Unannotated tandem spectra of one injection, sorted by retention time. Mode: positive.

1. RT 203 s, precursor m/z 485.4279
| 质荷比 | 相对强度 |
| ----- | ----- |
| 100.1103 | 26 |
| 119.0882 | 11 |
| 175.0147 | 10 |
| 214.9882 | 20 |
| 274.2733 | 16 |
| 323.2390 | 11 |
| 356.2177 | 14 |
| 378.9597 | 15 |
| 411.2562 | 16 |
| 412.2657 | 100 |
| 412.3058 | 32 |
| 467.3600 | 17 |
| 468.2032 | 34 |
| 485.4245 | 36 |

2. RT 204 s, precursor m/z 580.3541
| 质荷比 | 相对强度 |
| ----- | ----- |
| 116.9686 | 12 |
| 195.0355 | 100 |

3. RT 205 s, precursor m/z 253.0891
| 质荷比 | 相对强度 |
| ----- | ----- |
| 59.0630 | 35 |
| 116.9680 | 60 |
| 134.9785 | 6 |
| 195.0359 | 100 |
| 253.0902 | 16 |

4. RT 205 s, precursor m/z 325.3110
| 质荷比 | 相对强度 |
| ----- | ----- |
| 55.0571 | 8 |
| 97.0980 | 7 |
| 100.1159 | 11 |
| 109.1002 | 20 |
| 163.1468 | 14 |
| 180.1661 | 15 |
| 208.1706 | 100 |
| 220.9682 | 11 |
| 273.2573 | 12 |
| 283.2609 | 76 |
| 284.2883 | 19 |
| 308.2459 | 20 |
| 308.2903 | 10 |
| 325.3090 | 30 |

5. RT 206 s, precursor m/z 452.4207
| 质荷比 | 相对强度 |
| ----- | ----- |
| 59.0622 | 30 |
| 89.0609 | 11 |
| 133.0860 | 38 |
| 149.0252 | 8 |
| 195.0407 | 12 |
| 239.1504 | 100 |
| 417.3347 | 14 |
| 435.2397 | 11 |
| 435.3527 | 5 |
| 435.3816 | 28 |

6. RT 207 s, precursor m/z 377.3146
| 质荷比 | 相对强度 |
| ----- | ----- |
| 123.1166 | 16 |
| 196.9145 | 5 |
| 256.9642 | 100 |
| 274.9768 | 30 |
| 317.0170 | 7 |
| 340.7753 | 7 |
| 377.3177 | 96 |

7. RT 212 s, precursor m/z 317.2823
| 质荷比 | 相对强度 |
| ----- | ----- |
| 98.9756 | 18 |
| 128.9531 | 9 |
| 135.1175 | 5 |
| 136.9292 | 12 |
| 154.9349 | 7 |
| 196.9161 | 24 |
| 196.9517 | 9 |
| 214.9532 | 7 |
| 256.9654 | 100 |
| 259.0659 | 6 |
| 274.9755 | 38 |
| 298.9531 | 6 |
| 317.2825 | 62 |

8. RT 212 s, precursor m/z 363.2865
| 质荷比 | 相对强度 |
| ----- | ----- |
| 149.0251 | 12 |
| 195.0358 | 4 |
| 198.9756 | 2 |
| 200.9769 | 2 |
| 204.9438 | 2 |
| 242.9580 | 3 |
| 242.9907 | 4 |
| 260.9982 | 2 |
| 280.9193 | 2 |
| 282.9668 | 2 |
| 302.9364 | 2 |
| 321.2228 | 2 |
| 346.3074 | 3 |
| 363.2861 | 100 |

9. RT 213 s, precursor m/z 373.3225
| 质荷比 | 相对强度 |
| ----- | ----- |
| 59.0637 | 47 |
| 101.0616 | 23 |
| 111.0429 | 20 |
| 116.9679 | 15 |
| 121.1017 | 21 |
| 129.0562 | 39 |
| 214.9551 | 27 |
| 252.8837 | 15 |
| 259.1933 | 53 |
| 261.1943 | 15 |
| 271.9375 | 89 |
| 271.9541 | 31 |
| 356.1131 | 100 |
| 356.1324 | 44 |

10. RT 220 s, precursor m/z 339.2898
| 质荷比 | 相对强度 |
| ----- | ----- |
| 98.9770 | 27 |
| 158.9953 | 43 |
| 174.9392 | 8 |
| 177.0040 | 13 |
| 219.0181 | 22 |
| 219.0535 | 13 |
| 251.2375 | 100 |
| 274.9924 | 7 |
| 278.9690 | 7 |
| 279.0445 | 5 |
| 279.2320 | 96 |
| 297.2423 | 11 |
| 322.3033 | 4 |
| 339.2912 | 60 |

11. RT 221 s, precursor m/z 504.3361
| 质荷比 | 相对强度 |
| ----- | ----- |
| 116.9679 | 11 |
| 134.9769 | 4 |
| 195.0353 | 100 |
| 428.3671 | 20 |

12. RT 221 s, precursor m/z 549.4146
| 质荷比 | 相对强度 |
| ----- | ----- |
| 89.0610 | 8 |
| 133.0881 | 6 |
| 177.1146 | 10 |
| 195.0378 | 6 |
| 221.1370 | 5 |
| 280.9005 | 2 |
| 309.1918 | 3 |
| 406.2472 | 3 |
| 414.7568 | 3 |
| 489.2627 | 3 |
| 532.3934 | 4 |
| 540.9013 | 38 |
| 547.3280 | 3 |
| 549.4174 | 100 |

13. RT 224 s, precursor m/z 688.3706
| 质荷比 | 相对强度 |
| ----- | ----- |
| 105.0706 | 11 |
| 271.1332 | 5 |
| 285.1705 | 11 |
| 303.1843 | 5 |
| 395.2068 | 7 |
| 411.2022 | 6 |
| 413.2139 | 10 |
| 431.2251 | 43 |
| 483.1876 | 5 |
| 511.2513 | 11 |
| 549.2693 | 24 |
| 551.2827 | 53 |
| 671.3387 | 87 |
| 688.3661 | 100 |

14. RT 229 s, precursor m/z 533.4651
| 质荷比 | 相对强度 |
| ----- | ----- |
| 59.0627 | 1 |
| 123.1170 | 4 |
| 195.0363 | 5 |
| 349.3151 | 1 |
| 390.9736 | 2 |
| 394.3329 | 5 |
| 442.3627 | 2 |
| 460.3759 | 13 |
| 472.9764 | 1 |
| 516.3553 | 1 |
| 516.4070 | 1 |
| 516.4660 | 1 |
| 531.7582 | 1 |
| 533.4672 | 100 |

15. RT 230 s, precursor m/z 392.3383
| 质荷比 | 相对强度 |
| ----- | ----- |
| 81.0726 | 3 |
| 123.1169 | 14 |
| 149.0234 | 21 |
| 150.0265 | 11 |
| 151.0971 | 2 |
| 167.0381 | 3 |
| 168.0362 | 2 |
| 271.9409 | 5 |
| 280.1641 | 2 |
| 289.9547 | 2 |
| 355.7898 | 1 |
| 375.3471 | 9 |
| 375.3678 | 2 |
| 392.3406 | 100 |

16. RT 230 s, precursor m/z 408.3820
| 质荷比 | 相对强度 |
| ----- | ----- |
| 95.0859 | 7 |
| 149.0217 | 91 |
| 167.0318 | 13 |
| 195.1236 | 8 |
| 261.1508 | 4 |
| 279.1629 | 13 |
| 373.3134 | 4 |
| 373.3496 | 12 |
| 390.3799 | 8 |
| 391.2814 | 46 |
| 391.3548 | 100 |
| 408.3789 | 98 |

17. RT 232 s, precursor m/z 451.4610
| 质荷比 | 相对强度 |
| ----- | ----- |
| 58.0673 | 3 |
| 59.0638 | 7 |
| 84.0836 | 4 |
| 195.0351 | 2 |
| 242.0987 | 2 |
| 312.3202 | 2 |
| 312.3315 | 2 |
| 342.0570 | 8 |
| 347.3157 | 6 |
| 348.3216 | 23 |
| 378.3793 | 4 |
| 434.3926 | 13 |
| 434.4352 | 2 |
| 451.4611 | 100 |

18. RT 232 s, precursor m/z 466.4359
| 质荷比 | 相对强度 |
| ----- | ----- |
| 59.0634 | 42 |
| 60.0635 | 8 |
| 100.1127 | 10 |
| 195.0364 | 18 |
| 406.0358 | 21 |
| 431.0853 | 5 |
| 431.3945 | 11 |
| 449.1019 | 22 |
| 449.3397 | 5 |
| 466.4366 | 100 |

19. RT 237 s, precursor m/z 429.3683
| 质荷比 | 相对强度 |
| ----- | ----- |
| 59.0628 | 78 |
| 147.0617 | 21 |
| 195.0296 | 31 |
| 195.0398 | 38 |
| 235.1336 | 14 |
| 237.0809 | 14 |
| 286.9351 | 16 |
| 326.9398 | 17 |
| 341.0152 | 65 |
| 359.0117 | 17 |
| 369.1395 | 22 |
| 371.0515 | 100 |
| 383.3248 | 44 |
| 429.3747 | 50 |

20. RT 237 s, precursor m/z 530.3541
| 质荷比 | 相对强度 |
| ----- | ----- |
| 116.9667 | 10 |
| 195.0362 | 100 |

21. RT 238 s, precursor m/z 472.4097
| 质荷比 | 相对强度 |
| ----- | ----- |
| 59.0632 | 73 |
| 329.9552 | 5 |
| 391.9799 | 5 |
| 409.9510 | 8 |
| 411.9666 | 10 |
| 412.0697 | 10 |
| 413.2726 | 9 |
| 437.4141 | 8 |
| 455.3411 | 5 |
| 472.4115 | 100 |

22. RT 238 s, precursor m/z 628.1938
| 质荷比 | 相对强度 |
| ----- | ----- |
| 207.0318 | 4 |
| 223.0633 | 25 |
| 266.9985 | 15 |
| 281.0508 | 19 |
| 285.0090 | 6 |
| 297.0822 | 9 |
| 341.0177 | 16 |
| 355.0693 | 97 |
| 371.1008 | 100 |
| 429.0882 | 17 |
| 445.1173 | 29 |
| 593.1562 | 7 |
| 611.1651 | 5 |
| 628.1915 | 50 |

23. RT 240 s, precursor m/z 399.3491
| 质荷比 | 相对强度 |
| ----- | ----- |
| 57.0757 | 8 |
| 59.0628 | 27 |
| 81.0711 | 8 |
| 98.1049 | 7 |
| 98.9813 | 15 |
| 101.0997 | 6 |
| 123.1187 | 7 |
| 174.9392 | 11 |
| 199.0741 | 31 |
| 256.9660 | 61 |
| 299.1610 | 64 |
| 338.9695 | 100 |
| 362.8026 | 18 |
| 381.3181 | 18 |

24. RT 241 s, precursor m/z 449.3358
| 质荷比 | 相对强度 |
| ----- | ----- |
| 59.0628 | 100 |
| 184.9056 | 6 |
| 298.9736 | 4 |
| 389.2464 | 19 |
| 414.2973 | 7 |

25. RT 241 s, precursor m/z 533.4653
| 质荷比 | 相对强度 |
| ----- | ----- |
| 123.1184 | 6 |
| 195.0349 | 3 |
| 394.3368 | 1 |
| 442.3745 | 3 |
| 460.3781 | 10 |
| 460.4024 | 4 |
| 531.7393 | 2 |
| 533.4665 | 100 |

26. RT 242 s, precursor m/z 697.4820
| 质荷比 | 相对强度 |
| ----- | ----- |
| 430.3631 | 11 |
| 503.4594 | 100 |
| 503.4955 | 10 |

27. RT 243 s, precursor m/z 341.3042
| 质荷比 | 相对强度 |
| ----- | ----- |
| 135.1214 | 5 |
| 152.0630 | 13 |
| 159.0000 | 7 |
| 161.1323 | 6 |
| 178.8505 | 6 |
| 245.2171 | 14 |
| 253.2522 | 100 |
| 265.0603 | 7 |
| 281.2458 | 71 |
| 289.2935 | 7 |
| 299.2558 | 8 |
| 324.3214 | 49 |
| 324.3375 | 12 |
| 341.3004 | 15 |

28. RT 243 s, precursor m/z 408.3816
| 质荷比 | 相对强度 |
| ----- | ----- |
| 149.0230 | 100 |
| 167.0335 | 14 |
| 261.1489 | 6 |
| 279.1552 | 10 |
| 391.2854 | 45 |
| 391.3575 | 45 |
| 408.3836 | 39 |

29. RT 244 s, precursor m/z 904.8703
| 质荷比 | 相对强度 |
| ----- | ----- |
| 769.2932 | 7 |
| 809.3242 | 6 |
| 885.3647 | 19 |
| 886.3654 | 5 |
| 887.3701 | 100 |
| 888.3720 | 5 |
| 904.8676 | 5 |

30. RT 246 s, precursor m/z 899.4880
| 质荷比 | 相对强度 |
| ----- | ----- |
| 529.7334 | 10 |
| 890.3713 | 12 |
| 891.3712 | 100 |
| 893.3617 | 19 |

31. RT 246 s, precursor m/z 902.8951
| 质荷比 | 相对强度 |
| ----- | ----- |
| 649.2095 | 5 |
| 689.2401 | 6 |
| 767.2861 | 14 |
| 807.3174 | 11 |
| 885.3613 | 100 |
| 886.3655 | 44 |

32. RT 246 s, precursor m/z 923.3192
| 质荷比 | 相对强度 |
| ----- | ----- |
| 767.2891 | 6 |
| 885.3634 | 60 |
| 886.3705 | 25 |
| 902.3844 | 6 |
| 907.3320 | 5 |
| 923.3212 | 100 |

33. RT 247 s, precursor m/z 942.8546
| 质荷比 | 相对强度 |
| ----- | ----- |
| 552.4105 | 15 |
| 767.2829 | 9 |
| 807.3232 | 4 |
| 807.3441 | 5 |
| 885.3734 | 46 |
| 904.3391 | 100 |
| 923.3011 | 6 |
| 942.8576 | 47 |

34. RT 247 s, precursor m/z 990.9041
| 质荷比 | 相对强度 |
| ----- | ----- |
| 195.0369 | 11 |
| 647.5042 | 4 |
| 767.2892 | 7 |
| 885.3666 | 100 |
| 902.3925 | 16 |
| 907.3373 | 8 |
| 907.3665 | 5 |
| 908.3401 | 14 |
| 908.3718 | 6 |

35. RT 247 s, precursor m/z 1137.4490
| 质荷比 | 相对强度 |
| ----- | ----- |
| 195.0351 | 10 |
| 253.0898 | 29 |
| 943.4128 | 100 |
| 1079.3994 | 5 |
| 1137.4509 | 22 |

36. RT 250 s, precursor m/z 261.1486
| 质荷比 | 相对强度 |
| ----- | ----- |
| 98.9761 | 100 |
| 99.9791 | 23 |
| 116.9868 | 10 |
| 140.0028 | 18 |
| 140.9641 | 7 |
| 141.0057 | 15 |
| 158.9964 | 30 |
| 159.0314 | 15 |
| 159.9998 | 23 |
| 160.0381 | 18 |
| 178.0408 | 6 |
| 180.9774 | 6 |
| 201.0410 | 22 |
| 201.0601 | 11 |

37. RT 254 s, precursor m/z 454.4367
| 质荷比 | 相对强度 |
| ----- | ----- |
| 59.0634 | 30 |
| 149.0232 | 21 |
| 413.2651 | 100 |
| 419.3383 | 6 |
| 437.3573 | 10 |
| 454.4391 | 68 |

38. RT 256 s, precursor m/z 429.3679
| 质荷比 | 相对强度 |
| ----- | ----- |
| 59.0633 | 100 |
| 116.9664 | 6 |
| 116.9707 | 8 |
| 195.0350 | 47 |
| 268.9565 | 6 |
| 308.9882 | 7 |
| 322.9647 | 6 |
| 327.0585 | 6 |
| 329.0050 | 7 |
| 347.2683 | 8 |
| 368.9482 | 7 |
| 371.0514 | 93 |
| 383.3396 | 7 |
| 429.3681 | 61 |

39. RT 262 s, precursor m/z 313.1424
| 质荷比 | 相对强度 |
| ----- | ----- |
| 91.0555 | 87 |
| 118.0862 | 5 |
| 121.0272 | 6 |
| 149.0231 | 100 |
| 205.0866 | 26 |
| 313.1460 | 28 |

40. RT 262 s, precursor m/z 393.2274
| 质荷比 | 相对强度 |
| ----- | ----- |
| 123.1193 | 12 |
| 128.9524 | 33 |
| 149.0244 | 66 |
| 150.0258 | 14 |
| 151.0283 | 13 |
| 195.0354 | 16 |
| 209.1294 | 12 |
| 271.9383 | 14 |
| 286.9692 | 15 |
| 310.9786 | 15 |
| 332.9656 | 46 |
| 374.9418 | 12 |
| 376.2571 | 100 |
| 376.3546 | 21 |

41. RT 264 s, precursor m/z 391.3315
| 质荷比 | 相对强度 |
| ----- | ----- |
| 123.1166 | 4 |
| 149.0227 | 100 |
| 167.0327 | 17 |
| 279.1595 | 8 |
| 391.3293 | 36 |

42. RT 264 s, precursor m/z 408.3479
| 质荷比 | 相对强度 |
| ----- | ----- |
| 107.0474 | 6 |
| 133.0841 | 5 |
| 149.0233 | 100 |
| 149.0629 | 15 |
| 167.0367 | 25 |
| 167.0735 | 9 |
| 195.0334 | 10 |
| 195.1203 | 13 |
| 195.1418 | 6 |
| 209.0272 | 6 |
| 279.1582 | 22 |
| 391.2874 | 29 |
| 391.3273 | 13 |

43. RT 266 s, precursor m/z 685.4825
| 质荷比 | 相对强度 |
| ----- | ----- |
| 430.0877 | 9 |
| 491.4533 | 100 |
| 685.4819 | 5 |

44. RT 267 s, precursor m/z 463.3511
| 质荷比 | 相对强度 |
| ----- | ----- |
| 59.0633 | 58 |
| 195.0338 | 30 |
| 298.9360 | 23 |
| 316.9930 | 14 |
| 341.0237 | 28 |
| 342.0063 | 14 |
| 342.0249 | 22 |
| 342.9241 | 14 |
| 380.9501 | 33 |
| 382.9861 | 30 |
| 403.0102 | 20 |
| 430.0873 | 27 |
| 446.1296 | 54 |
| 463.3533 | 100 |

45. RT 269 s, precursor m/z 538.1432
| 质荷比 | 相对强度 |
| ----- | ----- |
| 190.9978 | 6 |
| 207.0322 | 24 |
| 209.0101 | 9 |
| 223.0643 | 100 |
| 225.0428 | 10 |
| 281.0531 | 50 |
| 297.0787 | 6 |
| 297.0893 | 11 |
| 299.0612 | 47 |
| 503.1308 | 7 |
| 521.1206 | 20 |

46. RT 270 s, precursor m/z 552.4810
| 质荷比 | 相对强度 |
| ----- | ----- |
| 89.0602 | 5 |
| 177.1060 | 7 |
| 492.2974 | 4 |
| 534.3918 | 9 |
| 535.4537 | 64 |
| 552.4788 | 100 |

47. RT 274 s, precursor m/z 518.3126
| 质荷比 | 相对强度 |
| ----- | ----- |
| 81.0728 | 4 |
| 123.1173 | 13 |
| 124.1185 | 4 |
| 180.9775 | 20 |
| 360.3210 | 72 |
| 378.3345 | 7 |
| 379.3275 | 5 |
| 444.3811 | 11 |
| 445.3798 | 16 |
| 445.4012 | 4 |
| 518.3090 | 100 |

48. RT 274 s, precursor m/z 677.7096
| 质荷比 | 相对强度 |
| ----- | ----- |
| 304.3078 | 6 |
| 321.3140 | 6 |
| 322.3179 | 11 |
| 323.3215 | 5 |
| 338.3412 | 55 |
| 339.3446 | 100 |
| 340.3480 | 50 |

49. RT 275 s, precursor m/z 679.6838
| 质荷比 | 相对强度 |
| ----- | ----- |
| 150.1354 | 5 |
| 305.3113 | 4 |
| 322.3201 | 8 |
| 323.3226 | 11 |
| 323.3422 | 6 |
| 324.3258 | 6 |
| 338.3435 | 15 |
| 339.3432 | 60 |
| 340.3484 | 100 |
| 341.0885 | 15 |
| 341.3505 | 65 |
| 342.0916 | 8 |
| 342.3520 | 12 |
| 679.6810 | 67 |

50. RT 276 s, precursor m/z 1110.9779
| 质荷比 | 相对强度 |
| ----- | ----- |
| 360.3200 | 5 |
| 436.3068 | 73 |
| 773.6382 | 100 |
| 1110.9677 | 42 |

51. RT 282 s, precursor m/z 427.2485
| 质荷比 | 相对强度 |
| ----- | ----- |
| 164.9859 | 11 |
| 179.0004 | 22 |
| 180.9782 | 6 |
| 194.9969 | 11 |
| 197.0005 | 5 |
| 210.9937 | 8 |
| 217.0220 | 4 |
| 232.9915 | 7 |
| 247.0643 | 8 |
| 263.0254 | 4 |
| 329.1364 | 3 |
| 344.9911 | 3 |
| 364.9706 | 6 |
| 427.2508 | 100 |

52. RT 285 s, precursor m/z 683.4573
| 质荷比 | 相对强度 |
| ----- | ----- |
| 59.0632 | 6 |
| 195.0383 | 2 |
| 207.0110 | 1 |
| 489.4455 | 5 |
| 494.3839 | 15 |
| 511.1915 | 3 |
| 683.4554 | 100 |

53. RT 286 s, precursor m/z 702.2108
| 质荷比 | 相对强度 |
| ----- | ----- |
| 223.0620 | 11 |
| 223.0756 | 6 |
| 266.9990 | 18 |
| 281.0518 | 12 |
| 297.0832 | 14 |
| 315.0906 | 6 |
| 341.0170 | 27 |
| 355.0696 | 58 |
| 371.1005 | 69 |
| 429.0910 | 48 |
| 445.1166 | 46 |
| 463.1380 | 7 |
| 667.1680 | 15 |
| 702.2114 | 100 |

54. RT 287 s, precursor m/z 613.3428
| 质荷比 | 相对强度 |
| ----- | ----- |
| 116.9687 | 13 |
| 195.0362 | 100 |
| 613.3444 | 18 |

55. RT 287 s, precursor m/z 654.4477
| 质荷比 | 相对强度 |
| ----- | ----- |
| 59.0629 | 4 |
| 175.1132 | 13 |
| 269.1504 | 28 |
| 325.2145 | 98 |
| 337.2104 | 8 |
| 375.2047 | 7 |
| 397.0624 | 5 |
| 431.2566 | 38 |
| 487.3176 | 54 |
| 509.1898 | 6 |
| 637.2980 | 18 |
| 654.4523 | 100 |

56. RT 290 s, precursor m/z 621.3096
| 质荷比 | 相对强度 |
| ----- | ----- |
| 159.0807 | 2 |
| 223.0516 | 7 |
| 271.2050 | 5 |
| 279.1139 | 3 |
| 335.1762 | 8 |
| 397.0671 | 3 |
| 427.0144 | 1 |
| 433.1512 | 3 |
| 453.1210 | 10 |
| 456.9693 | 4 |
| 509.1866 | 29 |
| 565.2077 | 2 |
| 565.2495 | 22 |
| 621.3055 | 100 |

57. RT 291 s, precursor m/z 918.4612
| 质荷比 | 相对强度 |
| ----- | ----- |
| 503.1850 | 66 |
| 521.1957 | 4 |
| 831.4257 | 24 |
| 901.4202 | 12 |
| 918.4581 | 100 |

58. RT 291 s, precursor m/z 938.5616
| 质荷比 | 相对强度 |
| ----- | ----- |
| 59.0621 | 2 |
| 195.0353 | 2 |
| 253.0876 | 9 |
| 254.0903 | 2 |
| 517.4615 | 3 |
| 518.4655 | 1 |
| 518.4880 | 1 |
| 695.4886 | 12 |
| 695.5178 | 7 |
| 744.2313 | 7 |
| 792.9134 | 3 |
| 837.4388 | 2 |
| 880.5058 | 12 |
| 938.5626 | 100 |

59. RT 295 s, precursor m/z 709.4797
| 质荷比 | 相对强度 |
| ----- | ----- |
| 442.3674 | 6 |
| 515.4550 | 100 |
| 517.4713 | 7 |
| 568.4417 | 4 |
| 709.4800 | 20 |

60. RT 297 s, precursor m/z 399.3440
| 质荷比 | 相对强度 |
| ----- | ----- |
| 57.0743 | 12 |
| 59.0641 | 26 |
| 101.0943 | 8 |
| 129.0525 | 11 |
| 180.9832 | 19 |
| 199.0721 | 55 |
| 256.9627 | 13 |
| 299.1615 | 76 |
| 338.9697 | 100 |
| 350.3433 | 24 |
| 356.9747 | 34 |
| 381.3164 | 33 |
| 382.3817 | 34 |
| 399.3387 | 66 |

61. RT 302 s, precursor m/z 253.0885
| 质荷比 | 相对强度 |
| ----- | ----- |
| 59.0629 | 44 |
| 116.9678 | 73 |
| 134.9784 | 7 |
| 195.0357 | 100 |
| 253.0891 | 11 |

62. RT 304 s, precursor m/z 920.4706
| 质荷比 | 相对强度 |
| ----- | ----- |
| 503.1824 | 6 |
| 504.1947 | 3 |
| 505.2002 | 64 |
| 532.4910 | 5 |
| 726.5311 | 5 |
| 833.4302 | 20 |
| 833.4552 | 8 |
| 920.4718 | 100 |

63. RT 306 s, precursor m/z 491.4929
| 质荷比 | 相对强度 |
| ----- | ----- |
| 58.0690 | 2 |
| 59.0630 | 42 |
| 123.1166 | 4 |
| 195.0388 | 3 |
| 326.9861 | 2 |
| 335.3282 | 2 |
| 352.3505 | 3 |
| 418.3566 | 3 |
| 418.4030 | 12 |
| 438.3758 | 2 |
| 474.4430 | 2 |
| 474.4637 | 3 |
| 491.4903 | 100 |

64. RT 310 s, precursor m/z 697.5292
| 质荷比 | 相对强度 |
| ----- | ----- |
| 279.0912 | 6 |
| 503.4562 | 71 |
| 503.4937 | 11 |
| 514.4553 | 14 |
| 517.4637 | 9 |
| 638.4661 | 13 |
| 662.5548 | 3 |
| 697.5199 | 100 |

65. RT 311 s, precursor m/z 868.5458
| 质荷比 | 相对强度 |
| ----- | ----- |
| 695.5016 | 100 |
| 808.4576 | 5 |
| 851.5154 | 11 |
| 868.5378 | 26 |

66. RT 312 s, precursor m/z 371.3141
| 质荷比 | 相对强度 |
| ----- | ----- |
| 59.0628 | 30 |
| 111.0460 | 11 |
| 116.9683 | 42 |
| 129.0585 | 6 |
| 161.0224 | 8 |
| 184.8609 | 13 |
| 195.0365 | 100 |
| 232.9850 | 7 |
| 250.9944 | 7 |
| 293.0154 | 10 |
| 310.9955 | 33 |
| 329.0044 | 31 |
| 353.0373 | 10 |
| 353.0663 | 8 |

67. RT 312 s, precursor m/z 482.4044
| 质荷比 | 相对强度 |
| ----- | ----- |
| 59.0652 | 4 |
| 89.0625 | 7 |
| 133.0835 | 19 |
| 165.0935 | 5 |
| 227.1964 | 6 |
| 239.1472 | 26 |
| 283.1724 | 52 |
| 441.3085 | 39 |
| 441.3322 | 8 |
| 465.3761 | 28 |
| 482.3983 | 100 |

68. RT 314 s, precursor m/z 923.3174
| 质荷比 | 相对强度 |
| ----- | ----- |
| 385.2644 | 9 |
| 723.5356 | 100 |
| 923.3162 | 70 |

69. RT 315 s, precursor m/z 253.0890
| 质荷比 | 相对强度 |
| ----- | ----- |
| 59.0635 | 39 |
| 116.9681 | 73 |
| 134.9796 | 6 |
| 195.0365 | 100 |
| 253.0918 | 10 |

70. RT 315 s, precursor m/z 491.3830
| 质荷比 | 相对强度 |
| ----- | ----- |
| 59.0627 | 70 |
| 491.3797 | 100 |

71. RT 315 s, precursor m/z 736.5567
| 质荷比 | 相对强度 |
| ----- | ----- |
| 184.0730 | 19 |
| 563.0582 | 7 |
| 678.4991 | 100 |
| 736.5482 | 14 |

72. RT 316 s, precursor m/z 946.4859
| 质荷比 | 相对强度 |
| ----- | ----- |
| 531.2142 | 78 |
| 859.4550 | 30 |
| 946.4856 | 100 |

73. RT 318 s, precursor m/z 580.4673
| 质荷比 | 相对强度 |
| ----- | ----- |
| 59.0612 | 4 |
| 353.3326 | 4 |
| 378.3444 | 5 |
| 380.3523 | 18 |
| 418.3947 | 7 |
| 418.4144 | 14 |
| 428.3757 | 14 |
| 446.3984 | 100 |
| 519.4818 | 50 |
| 580.4625 | 18 |

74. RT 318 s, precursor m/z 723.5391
| 质荷比 | 相对强度 |
| ----- | ----- |
| 446.3992 | 1 |
| 519.4861 | 3 |
| 529.4702 | 3 |
| 540.4736 | 18 |
| 664.4646 | 24 |
| 723.5364 | 100 |

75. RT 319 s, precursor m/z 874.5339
| 质荷比 | 相对强度 |
| ----- | ----- |
| 184.0690 | 1 |
| 519.4855 | 4 |
| 520.4792 | 4 |
| 597.4702 | 1 |
| 597.4924 | 2 |
| 689.6249 | 1 |
| 691.4647 | 18 |
| 800.5640 | 1 |
| 815.4706 | 16 |
| 874.5288 | 100 |

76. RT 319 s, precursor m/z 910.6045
| 质荷比 | 相对强度 |
| ----- | ----- |
| 723.5284 | 9 |
| 724.5338 | 17 |
| 725.5389 | 100 |
| 852.5508 | 9 |

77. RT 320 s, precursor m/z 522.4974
| 质荷比 | 相对强度 |
| ----- | ----- |
| 59.0614 | 1 |
| 123.1165 | 2 |
| 124.1205 | 3 |
| 381.3592 | 1 |
| 382.3519 | 2 |
| 447.4067 | 1 |
| 448.4054 | 10 |
| 449.4072 | 17 |
| 520.8189 | 1 |
| 522.4955 | 100 |

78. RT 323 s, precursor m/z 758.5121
| 质荷比 | 相对强度 |
| ----- | ----- |
| 104.1102 | 2 |
| 146.9836 | 1 |
| 299.0556 | 1 |
| 341.0252 | 2 |
| 355.0744 | 2 |
| 415.0400 | 2 |
| 503.1051 | 2 |
| 531.4884 | 8 |
| 573.4761 | 3 |
| 617.4578 | 2 |
| 699.4332 | 23 |
| 741.5060 | 1 |
| 758.5085 | 100 |

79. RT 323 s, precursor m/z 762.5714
| 质荷比 | 相对强度 |
| ----- | ----- |
| 184.0733 | 22 |
| 577.5081 | 7 |
| 621.4795 | 7 |
| 704.5180 | 100 |
| 762.5712 | 17 |

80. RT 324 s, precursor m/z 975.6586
| 质荷比 | 相对强度 |
| ----- | ----- |
| 59.0625 | 5 |
| 522.1897 | 2 |
| 723.5192 | 44 |
| 723.5463 | 21 |
| 723.5656 | 14 |
| 780.5374 | 28 |
| 781.5581 | 45 |
| 792.3376 | 9 |
| 802.5202 | 3 |
| 871.4205 | 6 |
| 884.9229 | 3 |
| 913.4714 | 9 |
| 917.5792 | 22 |
| 975.6588 | 100 |

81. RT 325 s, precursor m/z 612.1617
| 质荷比 | 相对强度 |
| ----- | ----- |
| 207.0324 | 9 |
| 223.0628 | 32 |
| 225.0431 | 5 |
| 266.9996 | 7 |
| 281.0507 | 85 |
| 297.0827 | 61 |
| 299.0612 | 26 |
| 355.0687 | 100 |
| 371.1018 | 9 |
| 373.0824 | 10 |
| 595.1304 | 21 |
| 612.1622 | 83 |

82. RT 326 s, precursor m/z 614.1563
| 质荷比 | 相对强度 |
| ----- | ----- |
| 223.0645 | 17 |
| 281.0519 | 42 |
| 282.0509 | 26 |
| 283.0495 | 50 |
| 297.0812 | 31 |
| 298.0825 | 12 |
| 299.0763 | 47 |
| 300.0648 | 11 |
| 301.0593 | 14 |
| 355.0700 | 37 |
| 356.0730 | 25 |
| 357.0677 | 54 |
| 597.1323 | 24 |
| 614.1605 | 100 |

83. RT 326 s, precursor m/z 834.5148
| 质荷比 | 相对强度 |
| ----- | ----- |
| 649.5162 | 100 |
| 693.4846 | 15 |
| 834.5198 | 85 |

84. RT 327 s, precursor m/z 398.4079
| 质荷比 | 相对强度 |
| ----- | ----- |
| 59.0634 | 100 |
| 83.0861 | 5 |
| 219.0678 | 8 |
| 340.3506 | 42 |
| 398.4024 | 32 |

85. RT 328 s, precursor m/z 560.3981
| 质荷比 | 相对强度 |
| ----- | ----- |
| 116.9672 | 10 |
| 195.0354 | 100 |
| 441.9762 | 10 |
| 459.4005 | 17 |
| 560.4004 | 8 |

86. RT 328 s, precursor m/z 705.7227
| 质荷比 | 相对强度 |
| ----- | ----- |
| 184.0722 | 100 |
| 185.0761 | 20 |
| 331.3356 | 5 |
| 340.3559 | 46 |
| 366.3741 | 34 |
| 543.4903 | 43 |
| 703.2154 | 4 |
| 705.7327 | 8 |

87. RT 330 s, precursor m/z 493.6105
| 质荷比 | 相对强度 |
| ----- | ----- |
| 83.0813 | 7 |
| 217.0127 | 12 |
| 238.9946 | 6 |
| 251.0428 | 19 |
| 252.0474 | 13 |
| 307.1101 | 14 |
| 308.1120 | 28 |
| 363.1693 | 50 |
| 364.1730 | 36 |
| 419.2439 | 12 |
| 420.2208 | 18 |
| 420.2355 | 12 |
| 420.2573 | 8 |
| 476.2996 | 100 |

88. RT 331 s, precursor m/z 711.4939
| 质荷比 | 相对强度 |
| ----- | ----- |
| 59.0633 | 6 |
| 517.4658 | 15 |
| 528.4642 | 6 |
| 528.4877 | 2 |
| 563.0448 | 2 |
| 652.4691 | 9 |
| 709.1805 | 3 |
| 711.4898 | 100 |

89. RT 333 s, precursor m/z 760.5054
| 质荷比 | 相对强度 |
| ----- | ----- |
| 184.0736 | 12 |
| 281.0486 | 7 |
| 575.5023 | 100 |
| 619.4641 | 9 |
| 760.5060 | 82 |

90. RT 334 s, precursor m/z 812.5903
| 质荷比 | 相对强度 |
| ----- | ----- |
| 184.0683 | 6 |
| 339.2926 | 6 |
| 340.2927 | 8 |
| 341.2998 | 6 |
| 623.5067 | 9 |
| 625.5142 | 16 |
| 626.5200 | 26 |
| 627.5233 | 100 |
| 671.4969 | 6 |
| 697.5295 | 5 |
| 754.5350 | 23 |

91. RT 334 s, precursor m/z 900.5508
| 质荷比 | 相对强度 |
| ----- | ----- |
| 695.4972 | 1 |
| 717.4817 | 18 |
| 841.4719 | 16 |
| 900.5469 | 100 |

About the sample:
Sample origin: Mus musculus
Run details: method: positive ion mode; health: control; genotype: db/m control; material: Retina
Study: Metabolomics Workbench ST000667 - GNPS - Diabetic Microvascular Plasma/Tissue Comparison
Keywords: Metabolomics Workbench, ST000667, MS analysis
